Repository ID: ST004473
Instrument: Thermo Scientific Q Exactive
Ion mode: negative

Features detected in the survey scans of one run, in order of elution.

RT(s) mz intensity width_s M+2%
1058 356.904 9.1e4 9 -
1058 174.955 7.4e4 7 -
1058 588.836 7.3e4 4 -
1058 408.912 7.1e4 5 -
1058 264.953 6.6e4 7 -
1058 99.046 6.3e4 6 -
1058 157.053 6.3e4 9 -
1058 556.887 5.5e4 4 -
1058 144.975 3.6e5 20 -
1058 400.868 1.9e5 10 -
1058 326.909 1.2e5 7 -
1058 164.978 1.0e5 10 -
1058 213.086 6.0e4 6 -
1058 104.035 5.5e4 3 -
1058 494.886 5.4e4 6 -
1058 287.969 5.2e4 5 -
1058 474.884 4.7e4 5 -
1058 76.039 4.3e4 3 -
1059 334.896 3.1e5 9 -
1059 206.950 1.8e5 11 -
1059 177.983 1.1e5 12 -
1059 412.883 8.1e4 5 -
1059 178.980 7.1e4 17 -
1059 263.959 6.9e4 6 -
1059 393.941 6.9e4 5 -
1059 328.901 5.8e4 7 -
1059 138.999 4.7e4 8 -
1059 268.924 3.8e5 9 -
1059 286.917 2.2e5 10 -
1059 306.919 2.1e5 9 -
1059 272.922 1.8e5 11 -
1059 113.024 8.2e4 9 -
1059 506.832 7.4e4 9 -
1059 440.886 6.7e4 5 -
1059 238.958 6.0e4 5 -
1059 350.870 5.4e4 5 -
1059 440.861 4.7e4 7 -
1059 116.043 4.5e4 3 -
1060 220.945 3.8e5 10 -
1060 98.975 3.0e5 6 -
